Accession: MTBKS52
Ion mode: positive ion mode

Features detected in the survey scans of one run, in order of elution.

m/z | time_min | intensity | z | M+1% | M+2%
117.962 | 10.45 | 1.0e1 | - | - | -
158.003 | 10.46 | 1.4e1 | - | - | -
520.272 | 10.46 | 1.2e1 | - | - | -
153.987 | 10.46 | 7.9e0 | - | - | -
100.955 | 10.46 | 5.1e0 | - | - | -
354.279 | 10.47 | 2.8e1 | - | - | -
367.145 | 10.47 | 2.6e1 | - | - | -
261.224 | 10.47 | 1.8e1 | - | - | -
156.963 | 10.47 | 8.1e0 | - | - | -
156.955 | 10.48 | 4.1e0 | - | - | -
100.509 | 10.49 | 2.6e1 | - | - | -
367.647 | 10.49 | 8.1e0 | - | - | -
705.323 | 10.49 | 7.1e0 | - | - | -
699.356 | 10.50 | 4.6e1 | - | - | -
142.995 | 10.50 | 1.0e1 | - | - | -
243.204 | 10.50 | 6.1e0 | - | - | -
110.519 | 10.50 | 5.1e0 | - | - | -
519.313 | 10.51 | 2.5e1 | - | - | -
143.961 | 10.51 | 2.0e1 | - | - | -
368.141 | 10.51 | 1.3e1 | - | - | -
101.510 | 10.51 | 9.1e0 | - | - | -
184.983 | 10.52 | 2.1e1 | - | - | -
228.202 | 10.52 | 4.1e0 | - | - | -
154.991 | 10.53 | 2.2e1 | - | - | -
262.216 | 10.53 | 4.1e0 | - | - | -
114.977 | 10.54 | 7.1e0 | - | - | -
115.964 | 10.55 | 1.6e1 | - | - | -
733.310 | 10.55 | 5.1e0 | - | - | -
169.980 | 10.57 | 1.4e1 | - | - | -
144.975 | 10.57 | 1.2e1 | - | - | -
112.959 | 10.57 | 1.0e1 | - | - | -
110.524 | 10.57 | 8.1e0 | - | - | -
103.960 | 10.57 | 5.1e0 | - | - | -
730.278 | 10.59 | 3.5e1 | - | - | -
102.126 | 10.60 | 4.7e0 | - | - | -
186.959 | 10.61 | 4.5e1 | - | - | -
700.343 | 10.62 | 6.1e0 | - | - | -
355.279 | 10.62 | 5.1e0 | - | - | -
111.519 | 10.63 | 2.1e1 | - | - | -
100.011 | 10.63 | 1.0e1 | - | - | -
102.013 | 10.63 | 6.1e0 | - | - | -
130.010 | 10.64 | 9.1e0 | - | - | -
100.008 | 10.64 | 8.1e0 | - | - | -
142.986 | 10.64 | 4.8e0 | - | - | -
223.988 | 10.65 | 8.1e0 | - | - | -
139.991 | 10.65 | 3.0e1 | - | - | -
701.368 | 10.65 | 8.3e0 | - | - | -
236.941 | 10.65 | 8.1e0 | - | - | -
143.963 | 10.66 | 2.6e1 | - | - | -
101.006 | 10.66 | 6.1e0 | - | - | -
391.300 | 10.66 | 4.1e0 | - | - | -
115.965 | 10.67 | 2.1e1 | - | - | -
140.998 | 10.67 | 1.6e1 | - | - | -
241.890 | 10.69 | 1.8e1 | - | - | -
368.302 | 10.69 | 5.1e0 | - | - | -
571.243 | 10.69 | 4.1e0 | - | - | -
520.307 | 10.71 | 2.1e1 | - | - | -
694.398 | 10.71 | 2.6e1 | - | - | -
113.014 | 10.71 | 1.8e1 | - | - | -
154.987 | 10.71 | 1.1e1 | - | - | -
125.968 | 10.71 | 6.1e0 | - | - | -
113.018 | 10.72 | 1.6e1 | - | - | -
142.994 | 10.72 | 1.0e1 | - | - | -
367.156 | 10.73 | 1.3e1 | - | - | -
101.505 | 10.73 | 5.1e0 | - | - | -
261.233 | 10.76 | 1.0e1 | - | - | -
100.011 | 10.76 | 9.1e0 | - | - | -
114.079 | 10.78 | 5.1e0 | - | - | -
111.521 | 10.79 | 2.3e1 | - | - | -
137.984 | 10.80 | 5.1e0 | - | - | -
112.519 | 10.81 | 1.6e1 | - | - | -
577.270 | 10.81 | 1.2e1 | - | - | -
102.127 | 10.81 | 4.1e0 | - | - | -
184.983 | 10.82 | 2.5e1 | - | - | -
165.989 | 10.82 | 1.0e1 | - | - | -
223.982 | 10.82 | 8.1e0 | - | - | -
153.005 | 10.82 | 5.1e0 | - | - | -
278.222 | 10.82 | 1.0e1 | - | - | -
110.018 | 10.83 | 3.6e1 | - | - | -
101.070 | 10.83 | 1.4e1 | - | - | -
140.999 | 10.84 | 1.3e1 | - | - | -
102.091 | 10.84 | 4.2e0 | - | - | -
146.981 | 10.85 | 4.1e0 | - | - | -
130.011 | 10.87 | 5.1e0 | - | - | -
241.888 | 10.87 | 1.8e1 | - | - | -
102.133 | 10.87 | 9.1e0 | - | - | -
144.983 | 10.88 | 1.2e1 | - | - | -
1018.589 | 10.88 | 5.1e0 | - | - | -
101.508 | 10.89 | 9.1e0 | - | - | -
184.986 | 10.90 | 2.6e1 | - | - | -
153.983 | 10.91 | 1.1e1 | - | - | -
185.982 | 10.91 | 4.1e0 | - | - | -
111.979 | 10.93 | 1.4e1 | - | - | -
112.514 | 10.93 | 9.1e0 | - | - | -
102.014 | 10.93 | 6.1e0 | - | - | -
140.995 | 10.93 | 1.7e1 | - | - | -
140.991 | 10.94 | 1.5e1 | - | - | -
333.244 | 10.95 | 4.8e1 | - | - | -
519.328 | 10.95 | 3.5e1 | - | - | -
174.963 | 10.96 | 4.1e0 | - | - | -
112.959 | 10.97 | 1.3e1 | - | - | -
113.017 | 10.98 | 8.7e0 | - | - | -
114.071 | 10.98 | 5.1e0 | - | - | -
141.964 | 10.98 | 4.6e1 | - | - | -
487.246 | 10.98 | 1.7e1 | - | - | -
242.888 | 10.99 | 6.1e0 | - | - | -
334.251 | 11.00 | 1.6e1 | - | - | -
101.503 | 11.00 | 6.7e0 | - | - | -
137.985 | 11.00 | 4.1e0 | - | - | -
505.260 | 11.02 | 2.4e1 | - | - | -
182.992 | 11.02 | 1.3e1 | - | - | -
243.888 | 11.02 | 9.8e0 | - | - | -
102.028 | 11.03 | 9.1e0 | - | - | -
140.957 | 11.03 | 8.1e0 | - | - | -
186.958 | 11.04 | 3.8e1 | - | - | -
139.989 | 11.04 | 3.3e1 | - | - | -
145.930 | 11.04 | 1.2e1 | - | - | -
144.984 | 11.04 | 7.1e0 | - | - | -
101.013 | 11.04 | 5.8e0 | - | - | -
130.967 | 11.04 | 3.3e1 | - | - | -
115.964 | 11.04 | 2.5e1 | - | - | -
282.908 | 11.04 | 9.1e0 | - | - | -
202.993 | 11.04 | 4.1e0 | - | - | -
112.514 | 11.05 | 2.0e1 | - | - | -
981.800 | 11.05 | 5.1e0 | - | - | -
113.022 | 11.06 | 1.2e1 | - | - | -
111.520 | 11.07 | 2.6e1 | - | - | -
1308.749 | 11.07 | 5.1e0 | - | - | -
165.986 | 11.08 | 1.3e1 | - | - | -
366.370 | 11.08 | 9.7e0 | - | - | -
114.976 | 11.08 | 7.1e0 | - | - | -
114.017 | 11.08 | 5.1e0 | - | - | -
158.010 | 11.09 | 1.2e1 | - | - | -
291.196 | 11.09 | 1.0e1 | - | - | -
243.882 | 11.09 | 1.3e1 | - | - | -
156.986 | 11.09 | 6.1e0 | - | - | -
186.957 | 11.10 | 3.5e1 | - | - | -
159.962 | 11.10 | 1.2e1 | - | - | -
100.009 | 11.10 | 9.1e0 | - | - | -
125.965 | 11.10 | 7.1e0 | - | - | -
580.276 | 11.10 | 7.1e0 | - | - | -
110.515 | 11.10 | 5.1e0 | - | - | -
161.983 | 11.10 | 4.1e0 | - | - | -
140.994 | 11.11 | 1.8e1 | - | - | -
149.951 | 11.11 | 6.1e0 | - | - | -
112.964 | 11.12 | 1.1e1 | - | - | -
114.077 | 11.12 | 5.1e0 | - | - | -
1019.293 | 11.13 | 9.1e0 | - | - | -
101.506 | 11.13 | 7.1e0 | - | - | -
155.969 | 11.13 | 5.2e0 | - | - | -
522.181 | 11.13 | 4.1e0 | - | - | -
143.964 | 11.14 | 2.8e1 | - | - | -
1309.702 | 11.14 | 6.1e0 | - | - | -
171.993 | 11.15 | 8.1e0 | - | - | -
101.069 | 11.15 | 1.0e1 | - | - | -
337.277 | 11.15 | 9.1e0 | - | - | -
1358.121 | 11.16 | 1.2e1 | - | - | -
636.205 | 11.16 | 5.1e0 | - | - | -
115.966 | 11.17 | 2.7e1 | - | - | -
241.885 | 11.17 | 2.4e1 | - | - | -
1014.548 | 11.17 | 1.7e1 | - | - | -
1015.303 | 11.17 | 1.0e1 | - | - | -
184.988 | 11.19 | 2.7e1 | - | - | -
1018.798 | 11.20 | 1.7e1 | - | - | -
479.281 | 11.20 | 1.4e1 | - | - | -
100.016 | 11.20 | 6.1e0 | - | - | -
1363.355 | 11.20 | 4.1e0 | - | - | -
452.235 | 11.22 | 1.1e1 | - | - | -
154.989 | 11.23 | 2.0e1 | - | - | -
145.952 | 11.23 | 1.2e1 | - | - | -
241.889 | 11.24 | 2.1e1 | - | - | -
113.017 | 11.24 | 1.6e1 | - | - | -
261.215 | 11.24 | 1.1e1 | - | - | -
100.961 | 11.24 | 4.1e0 | - | - | -
141.961 | 11.25 | 4.5e1 | - | - | -
101.070 | 11.25 | 1.6e1 | - | - | -
158.012 | 11.25 | 8.1e0 | - | - | -
140.951 | 11.25 | 6.1e0 | - | - | -
1023.511 | 11.26 | 5.1e0 | - | - | -
130.966 | 11.26 | 3.3e1 | - | - | -
114.075 | 11.26 | 6.1e0 | - | - | -
489.242 | 11.27 | 8.1e0 | - | - | -
117.964 | 11.28 | 9.1e0 | - | - | -
337.280 | 11.29 | 1.5e1 | - | - | -
154.994 | 11.29 | 1.4e1 | - | - | -
259.208 | 11.29 | 1.4e1 | - | - | -
115.967 | 11.30 | 2.4e1 | - | - | -
113.014 | 11.30 | 1.5e1 | - | - | -
469.231 | 11.31 | 4.4e1 | - | - | -
527.247 | 11.31 | 2.0e1 | - | - | -
482.324 | 11.31 | 8.9e0 | - | - | -
1014.570 | 11.31 | 8.1e0 | - | - | -
1352.374 | 11.31 | 7.3e0 | - | - | -
241.884 | 11.33 | 2.0e1 | - | - | -
112.959 | 11.33 | 8.1e0 | - | - | -
354.263 | 11.33 | 6.1e0 | - | - | -
139.989 | 11.34 | 3.5e1 | - | - | -
505.244 | 11.34 | 2.6e1 | - | - | -
101.006 | 11.34 | 5.1e0 | - | - | -
126.966 | 11.35 | 8.1e0 | - | - | -
287.632 | 11.36 | 1.3e1 | - | - | -
165.992 | 11.36 | 1.2e1 | - | - | -
469.116 | 11.36 | 7.1e0 | - | - | -
128.953 | 11.36 | 3.5e1 | - | - | -
102.129 | 11.36 | 7.4e0 | - | - | -
102.037 | 11.36 | 5.5e0 | - | - | -
335.260 | 11.37 | 3.8e1 | - | - | -
412.208 | 11.37 | 1.1e1 | - | - | -
159.962 | 11.37 | 1.1e1 | - | - | -
563.195 | 11.37 | 8.1e0 | - | - | -
140.995 | 11.38 | 2.2e1 | - | - | -
130.009 | 11.38 | 8.1e0 | - | - | -
113.018 | 11.39 | 1.4e1 | - | - | -
101.070 | 11.39 | 1.0e1 | - | - | -
633.192 | 11.40 | 1.5e1 | - | - | -
1018.531 | 11.40 | 8.1e0 | - | - | -
111.984 | 11.41 | 1.3e1 | - | - | -
579.281 | 11.42 | 4.8e1 | - | - | -
412.220 | 11.42 | 1.5e1 | - | - | -
100.008 | 11.42 | 8.3e0 | - | - | -
1352.723 | 11.43 | 1.1e1 | - | - | -
141.960 | 11.44 | 4.4e1 | - | - | -
101.074 | 11.44 | 1.4e1 | - | - | -
537.299 | 11.45 | 3.2e1 | - | - | -
580.279 | 11.45 | 1.6e1 | - | - | -
469.226 | 11.46 | 2.9e1 | - | - | -
143.962 | 11.46 | 2.2e1 | - | - | -
632.177 | 11.47 | 8.1e0 | - | - | -
155.982 | 11.48 | 6.1e0 | - | - | -
115.966 | 11.49 | 1.8e1 | - | - | -
112.962 | 11.49 | 1.1e1 | - | - | -
130.011 | 11.49 | 9.1e0 | - | - | -
145.927 | 11.49 | 9.1e0 | - | - | -
637.205 | 11.49 | 7.1e0 | - | - | -
146.981 | 11.49 | 6.8e0 | - | - | -
580.265 | 11.50 | 1.4e1 | - | - | -
165.994 | 11.50 | 1.1e1 | - | - | -
223.988 | 11.50 | 8.1e0 | - | - | -
102.129 | 11.50 | 6.1e0 | - | - | -
110.019 | 11.51 | 3.5e1 | - | - | -
101.011 | 11.51 | 6.1e0 | - | - | -
169.975 | 11.51 | 5.1e0 | - | - | -
309.224 | 11.51 | 5.1e0 | - | - | -
527.224 | 11.52 | 1.3e1 | - | - | -
109.516 | 11.52 | 4.1e0 | - | - | -
101.507 | 11.53 | 9.1e0 | - | - | -
111.521 | 11.53 | 2.7e1 | - | - | -
333.247 | 11.53 | 2.7e1 | - | - | -
153.981 | 11.53 | 1.4e1 | - | - | -
158.002 | 11.55 | 1.8e1 | - | - | -
287.629 | 11.55 | 7.1e0 | - | - | -
108.023 | 11.55 | 4.1e0 | - | - | -
145.957 | 11.56 | 1.3e1 | - | - | -
333.241 | 11.58 | 3.4e1 | - | - | -
182.974 | 11.58 | 2.0e1 | - | - | -
279.237 | 11.58 | 1.3e1 | - | - | -
156.980 | 11.58 | 1.3e1 | - | - | -
117.963 | 11.58 | 1.0e1 | - | - | -
171.987 | 11.58 | 8.1e0 | - | - | -
241.887 | 11.58 | 2.2e1 | - | - | -
469.239 | 11.59 | 3.0e1 | - | - | -
488.244 | 11.60 | 1.7e1 | - | - | -
480.293 | 11.60 | 1.1e1 | - | - | -
101.072 | 11.61 | 1.4e1 | - | - | -
141.957 | 11.62 | 4.2e1 | - | - | -
505.261 | 11.62 | 1.0e1 | - | - | -
137.962 | 11.62 | 7.1e0 | - | - | -
561.202 | 11.63 | 1.0e1 | - | - | -
558.171 | 11.63 | 9.9e0 | - | - | -
532.344 | 11.64 | 1.3e1 | - | - | -
158.006 | 11.64 | 1.0e1 | - | - | -
213.883 | 11.64 | 4.5e0 | - | - | -
470.227 | 11.64 | 1.4e1 | - | - | -
144.987 | 11.64 | 8.1e0 | - | - | -
111.980 | 11.65 | 1.2e1 | - | - | -
112.518 | 11.66 | 1.5e1 | - | - | -
140.995 | 11.67 | 2.1e1 | - | - | -
489.265 | 11.67 | 1.6e1 | - | - | -
165.988 | 11.67 | 1.3e1 | - | - | -
113.966 | 11.68 | 3.5e1 | - | - | -
1103.810 | 11.69 | 1.7e1 | - | - | -
130.964 | 11.69 | 2.2e1 | - | - | -
113.013 | 11.69 | 1.9e1 | - | - | -
1104.560 | 11.70 | 9.1e0 | - | - | -
241.888 | 11.71 | 1.9e1 | - | - | -
102.130 | 11.72 | 9.1e0 | - | - | -
286.117 | 11.72 | 5.1e0 | - | - | -
156.958 | 11.72 | 5.1e0 | - | - | -
130.967 | 11.73 | 2.6e1 | - | - | -
159.969 | 11.73 | 1.7e1 | - | - | -
113.019 | 11.74 | 1.7e1 | - | - | -
101.068 | 11.75 | 9.1e0 | - | - | -
139.989 | 11.75 | 4.3e1 | - | - | -
1103.059 | 11.75 | 1.3e1 | - | - | -
313.911 | 11.75 | 5.1e0 | - | - | -
1103.539 | 11.76 | 1.3e1 | - | - | -
1102.821 | 11.76 | 1.2e1 | - | - | -
114.970 | 11.77 | 9.1e0 | - | - | -
156.986 | 11.77 | 7.1e0 | - | - | -
143.960 | 11.78 | 3.0e1 | - | - | -
597.283 | 11.78 | 9.1e0 | - | - | -
137.974 | 11.79 | 7.1e0 | - | - | -
497.336 | 11.80 | 1.7e1 | - | - | -
101.071 | 11.80 | 1.2e1 | - | - | -
186.966 | 11.81 | 4.7e1 | - | - | -
141.991 | 11.81 | 1.2e1 | - | - | -
100.009 | 11.81 | 1.1e1 | - | - | -
109.516 | 11.81 | 4.1e0 | - | - | -
140.999 | 11.82 | 1.6e1 | - | - | -
112.518 | 11.83 | 1.9e1 | - | - | -
241.887 | 11.85 | 2.2e1 | - | - | -
279.235 | 11.85 | 1.1e1 | - | - | -
100.961 | 11.85 | 4.1e0 | - | - | -
169.974 | 11.86 | 9.1e0 | - | - | -
110.513 | 11.86 | 4.1e0 | - | - | -
182.972 | 11.87 | 2.5e1 | - | - | -
112.955 | 11.87 | 7.1e0 | - | - | -
128.955 | 11.88 | 2.7e1 | - | - | -
145.955 | 11.88 | 1.8e1 | - | - | -
101.075 | 11.88 | 1.4e1 | - | - | -
471.242 | 11.89 | 8.1e0 | - | - | -
497.342 | 11.89 | 6.1e0 | - | - | -
109.019 | 11.89 | 4.1e0 | - | - | -
111.773 | 11.89 | 4.1e0 | - | - | -
184.984 | 11.90 | 3.3e1 | - | - | -
102.008 | 11.90 | 5.1e0 | - | - | -
446.333 | 11.91 | 7.1e0 | - | - | -
113.967 | 11.91 | 3.7e1 | - | - | -
115.964 | 11.91 | 2.7e1 | - | - | -
424.362 | 11.91 | 1.8e1 | - | - | -
490.336 | 11.91 | 4.1e0 | - | - | -
139.987 | 11.92 | 4.1e1 | - | - | -
358.269 | 11.92 | 1.1e1 | - | - | -
467.339 | 11.92 | 9.1e0 | - | - | -
144.979 | 11.92 | 7.1e0 | - | - | -
284.914 | 11.92 | 6.1e0 | - | - | -
357.266 | 11.93 | 2.6e1 | - | - | -
445.315 | 11.93 | 1.8e1 | - | - | -
522.282 | 11.93 | 1.8e1 | - | - | -
156.996 | 11.93 | 7.8e0 | - | - | -
102.508 | 11.93 | 7.1e0 | - | - | -
1103.562 | 11.93 | 6.1e0 | - | - | -
396.333 | 11.94 | 2.5e1 | - | - | -
101.068 | 11.94 | 9.1e0 | - | - | -
169.984 | 11.94 | 6.8e0 | - | - | -
499.428 | 11.94 | 6.1e0 | - | - | -
335.276 | 11.95 | 4.6e1 | - | - | -
401.291 | 11.95 | 3.9e1 | - | - | -
114.972 | 11.95 | 7.1e0 | - | - | -
140.995 | 11.97 | 2.4e1 | - | - | -
100.013 | 11.97 | 8.1e0 | - | - | -
114.078 | 11.97 | 6.1e0 | - | - | -
380.330 | 11.97 | 2.6e1 | - | - | -
101.507 | 11.97 | 9.1e0 | - | - | -
159.972 | 11.97 | 7.1e0 | - | - | -
1104.080 | 11.97 | 5.1e0 | - | - | -
143.962 | 11.98 | 3.7e1 | - | - | -
393.317 | 11.98 | 7.1e0 | - | - | -
437.351 | 11.99 | 5.1e0 | - | - | -
112.291 | 12.00 | 4.1e0 | - | - | -
115.967 | 12.01 | 2.5e1 | - | - | -
424.353 | 12.01 | 1.9e1 | - | - | -
112.515 | 12.01 | 1.8e1 | - | - | -
415.303 | 12.01 | 1.3e1 | - | - | -
102.127 | 12.01 | 8.1e0 | - | - | -
139.991 | 12.02 | 4.4e1 | - | - | -
401.286 | 12.02 | 3.7e1 | - | - | -
113.014 | 12.02 | 2.3e1 | - | - | -
144.988 | 12.02 | 9.1e0 | - | - | -
441.374 | 12.02 | 7.6e0 | - | - | -
455.303 | 12.02 | 2.8e1 | - | - | -
130.964 | 12.02 | 1.9e1 | - | - | -
114.014 | 12.03 | 9.8e0 | - | - | -
440.366 | 12.06 | 2.5e1 | - | - | -
109.519 | 12.06 | 4.1e0 | - | - | -
112.962 | 12.07 | 8.3e0 | - | - | -
112.086 | 12.07 | 5.5e0 | - | - | -
396.326 | 12.08 | 1.3e1 | - | - | -
138.974 | 12.08 | 5.4e0 | - | - | -
114.071 | 12.08 | 5.1e0 | - | - | -
455.297 | 12.09 | 2.2e1 | - | - | -
101.508 | 12.09 | 1.1e1 | - | - | -
101.010 | 12.09 | 9.1e0 | - | - | -
139.467 | 12.09 | 4.1e0 | - | - | -
130.971 | 12.10 | 1.9e1 | - | - | -
401.286 | 12.12 | 3.1e1 | - | - | -
159.969 | 12.12 | 1.3e1 | - | - | -
169.973 | 12.12 | 1.1e1 | - | - | -
258.894 | 12.13 | 9.1e0 | - | - | -
446.307 | 12.13 | 5.1e0 | - | - | -
141.960 | 12.13 | 4.3e1 | - | - | -
165.989 | 12.14 | 1.5e1 | - | - | -
100.012 | 12.14 | 1.3e1 | - | - | -
130.004 | 12.14 | 5.5e0 | - | - | -
100.964 | 12.14 | 5.1e0 | - | - | -
518.327 | 12.14 | 5.0e0 | - | - | -
167.985 | 12.14 | 4.1e0 | - | - | -
389.808 | 12.15 | 5.3e0 | - | - | -
522.357 | 12.16 | 4.1e1 | - | - | -
357.261 | 12.16 | 2.1e1 | - | - | -
